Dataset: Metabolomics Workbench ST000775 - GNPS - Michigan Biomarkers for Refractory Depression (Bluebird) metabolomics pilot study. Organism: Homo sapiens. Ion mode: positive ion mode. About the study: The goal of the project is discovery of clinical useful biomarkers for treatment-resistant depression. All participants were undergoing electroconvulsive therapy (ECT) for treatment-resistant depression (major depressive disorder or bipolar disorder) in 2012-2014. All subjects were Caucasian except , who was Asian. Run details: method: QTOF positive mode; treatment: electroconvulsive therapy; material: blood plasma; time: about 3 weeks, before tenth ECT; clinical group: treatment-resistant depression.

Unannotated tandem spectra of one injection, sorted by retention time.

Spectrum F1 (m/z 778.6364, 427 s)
strong (>30%): 720.586
medium (5-30%): 184.073 637.549

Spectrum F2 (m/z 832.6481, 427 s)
strong (>30%): 774.595
medium (5-30%): 184.073 649.512 773.506
weak (<5%): 528.342 812.619

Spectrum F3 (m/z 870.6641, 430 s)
strong (>30%): 812.614
medium (5-30%): 184.075 870.667

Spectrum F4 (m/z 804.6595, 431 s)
strong (>30%): 746.603
medium (5-30%): 184.074 253.090 804.657
weak (<5%): 195.036

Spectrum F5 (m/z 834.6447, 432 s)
strong (>30%): 651.531 775.523
medium (5-30%): 146.982 184.074 629.548 831.927

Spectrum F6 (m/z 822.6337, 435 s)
strong (>30%): 764.604 822.631
medium (5-30%): 184.073 763.599
weak (<5%): 185.076 639.531

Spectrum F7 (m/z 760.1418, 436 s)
strong (>30%): 184.074
medium (5-30%): 185.077
weak (<5%): 125.000

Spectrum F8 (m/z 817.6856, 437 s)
strong (>30%): 759.631
medium (5-30%): 184.074
weak (<5%): 758.523 758.572

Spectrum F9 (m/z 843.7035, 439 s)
strong (>30%): 785.650
medium (5-30%): 184.074 843.697
weak (<5%): 785.573

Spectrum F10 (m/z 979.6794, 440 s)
strong (>30%): 785.649
medium (5-30%): 184.073 979.675

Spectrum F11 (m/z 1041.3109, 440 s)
strong (>30%): 184.075 762.594 846.595 847.611 847.651
medium (5-30%): 59.064 789.636 846.629 847.691

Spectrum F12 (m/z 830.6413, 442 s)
strong (>30%): 772.618
medium (5-30%): 184.074

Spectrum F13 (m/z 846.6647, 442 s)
strong (>30%): 788.612
medium (5-30%): 184.074

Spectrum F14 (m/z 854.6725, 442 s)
strong (>30%): 796.620
medium (5-30%): 184.074 854.672
weak (<5%): 788.616

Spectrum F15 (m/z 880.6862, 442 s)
strong (>30%): 822.636
medium (5-30%): 184.073 880.684

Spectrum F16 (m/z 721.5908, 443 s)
strong (>30%): 580.536
medium (5-30%): 579.534

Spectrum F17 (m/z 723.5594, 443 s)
strong (>30%): 582.545 723.559
medium (5-30%): 580.538 581.538
weak (<5%): 579.534

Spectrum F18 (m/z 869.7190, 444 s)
strong (>30%): 811.665
medium (5-30%): 184.074 869.710

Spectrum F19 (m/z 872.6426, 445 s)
strong (>30%): 814.628 872.652
medium (5-30%): 184.074
weak (<5%): 813.643

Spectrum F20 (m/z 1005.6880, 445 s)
strong (>30%): 811.666
medium (5-30%): 184.074 811.589 1005.688

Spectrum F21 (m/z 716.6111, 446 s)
strong (>30%): 100.113 339.287 716.622
medium (5-30%): 321.208 378.276 414.289 506.371 575.494 575.528 579.534

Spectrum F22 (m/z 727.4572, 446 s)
strong (>30%): 425.310 727.450
medium (5-30%): 364.288 425.815 537.476 551.480 710.557
weak (<5%): 162.953 343.193 425.281

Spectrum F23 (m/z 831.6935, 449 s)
strong (>30%): 184.074 773.649 831.691

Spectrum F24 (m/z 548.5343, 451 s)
strong (>30%): 264.269 548.537
medium (5-30%): 252.268 282.284 530.531
weak (<5%): 236.234 298.346 488.943 518.528 531.405

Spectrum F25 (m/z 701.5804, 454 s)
strong (>30%): 701.570
medium (5-30%): 59.064 184.075 581.523 581.539 603.530
weak (<5%): 684.502 684.517 684.563 699.387

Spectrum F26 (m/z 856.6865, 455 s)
strong (>30%): 798.634
medium (5-30%): 184.073 796.630
weak (<5%): 737.562

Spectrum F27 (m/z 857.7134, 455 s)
strong (>30%): 799.660
medium (5-30%): 184.074

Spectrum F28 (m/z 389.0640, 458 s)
strong (>30%): 195.037
medium (5-30%): 116.969 371.055 389.066
weak (<5%): 134.979

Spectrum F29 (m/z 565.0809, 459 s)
strong (>30%): 371.054
medium (5-30%): 195.036 329.005 565.077
weak (<5%): 116.969 268.951 310.998 353.046

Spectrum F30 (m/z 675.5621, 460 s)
strong (>30%): 675.556
medium (5-30%): 59.063 615.473
weak (<5%): 184.072 481.397 481.464 615.193 615.499 615.872 640.617

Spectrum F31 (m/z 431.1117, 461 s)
strong (>30%): 195.035 237.083
medium (5-30%): 116.967 431.114
weak (<5%): 134.981 152.993 166.096 206.114

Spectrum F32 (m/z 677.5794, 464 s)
strong (>30%): 59.063 677.578
medium (5-30%): 579.531
weak (<5%): 253.281 675.389

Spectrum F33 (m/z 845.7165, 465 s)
strong (>30%): 787.664
medium (5-30%): 184.074 845.716

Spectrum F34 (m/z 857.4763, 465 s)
strong (>30%): 799.659 857.480
medium (5-30%): 184.074 195.037
weak (<5%): 116.967 781.659

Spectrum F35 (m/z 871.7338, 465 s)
strong (>30%): 813.678
medium (5-30%): 184.074 871.731

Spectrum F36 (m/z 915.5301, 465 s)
strong (>30%): 253.089 721.506
medium (5-30%): 184.073 195.035 813.680
weak (<5%): 59.062 835.642 857.480 915.518

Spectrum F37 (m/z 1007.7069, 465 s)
strong (>30%): 813.681
medium (5-30%): 184.074 1007.707

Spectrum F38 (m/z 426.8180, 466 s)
strong (>30%): 426.821
medium (5-30%): 162.947 222.023 264.271 265.275 417.308 417.818
weak (<5%): 118.921 180.956 184.075

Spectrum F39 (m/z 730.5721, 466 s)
strong (>30%): 339.287 730.568
medium (5-30%): 392.290 589.554
weak (<5%): 265.252 294.314 307.303 311.259 462.298 712.587

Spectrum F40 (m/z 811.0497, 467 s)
strong (>30%): 627.582 751.576
medium (5-30%): 184.073 626.582 750.573
weak (<5%): 604.577 752.565 776.580 787.667 808.054

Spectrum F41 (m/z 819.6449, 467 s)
strong (>30%): 184.075 760.610 761.584
medium (5-30%): 604.593 612.603 630.618 636.612 636.635 787.671 790.105

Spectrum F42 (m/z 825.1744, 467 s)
strong (>30%): 184.073 776.591 813.681 814.674
medium (5-30%): 652.598 653.595 766.545 777.597 819.650 825.162

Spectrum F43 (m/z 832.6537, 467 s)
strong (>30%): 774.631 832.655
medium (5-30%): 184.073 630.621 803.113
weak (<5%): 612.600 649.533 652.614 773.500

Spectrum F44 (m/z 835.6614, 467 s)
strong (>30%): 835.659
medium (5-30%): 652.596 776.588
weak (<5%): 832.987

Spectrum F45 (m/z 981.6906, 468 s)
strong (>30%): 787.663
medium (5-30%): 184.073 981.689
weak (<5%): 787.585

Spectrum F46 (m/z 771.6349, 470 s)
strong (>30%): 630.615 771.627
medium (5-30%): 264.269 612.605 753.624
weak (<5%): 184.073 710.579

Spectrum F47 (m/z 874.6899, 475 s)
strong (>30%): 184.074 816.671
medium (5-30%): 815.688
weak (<5%): 815.580

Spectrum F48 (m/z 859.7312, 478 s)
strong (>30%): 801.676
medium (5-30%): 184.074 859.725

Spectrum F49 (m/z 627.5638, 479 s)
strong (>30%): 59.064 313.275 339.293 627.561
medium (5-30%): 577.508 577.539
weak (<5%): 237.081 328.262 372.114 522.453

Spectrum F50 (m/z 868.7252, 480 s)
strong (>30%): 184.075 810.591
medium (5-30%): 792.650 808.685 808.717 810.632 810.677 838.647
weak (<5%): 674.536 792.699

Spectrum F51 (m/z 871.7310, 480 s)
strong (>30%): 813.677
medium (5-30%): 184.074 871.724
weak (<5%): 811.672

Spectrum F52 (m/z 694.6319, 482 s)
strong (>30%): 579.532 694.630
medium (5-30%): 100.113 634.477
weak (<5%): 321.208 322.213 407.254

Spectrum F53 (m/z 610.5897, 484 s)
strong (>30%): 313.272 337.278 575.504
medium (5-30%): 59.063 266.991 283.265 339.290 355.073 369.348 610.588

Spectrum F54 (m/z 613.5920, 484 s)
strong (>30%): 313.275 314.278 339.290 340.293 578.519
medium (5-30%): 596.531
weak (<5%): 577.517

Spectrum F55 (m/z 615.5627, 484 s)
strong (>30%): 580.527 615.562
medium (5-30%): 313.274 314.278 315.280 316.283 340.293 341.296 342.299 578.522

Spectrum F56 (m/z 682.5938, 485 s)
strong (>30%): 682.598
medium (5-30%): 88.077 609.392 664.621 665.456
weak (<5%): 369.358 496.289 497.277 553.311 608.389

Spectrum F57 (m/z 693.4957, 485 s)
strong (>30%): 633.475 693.499
medium (5-30%): 295.194 321.210 377.241 576.569
weak (<5%): 236.243 339.215 573.479 594.561

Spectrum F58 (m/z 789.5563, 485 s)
strong (>30%): 184.073 195.036
medium (5-30%): 116.968 789.550
weak (<5%): 185.075

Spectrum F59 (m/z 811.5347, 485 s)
strong (>30%): 217.018 617.510 811.525
medium (5-30%): 184.073 631.622 793.673
weak (<5%): 262.252 670.617 752.587

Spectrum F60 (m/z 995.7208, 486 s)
strong (>30%): 801.680
medium (5-30%): 184.073 995.707
weak (<5%): 401.190
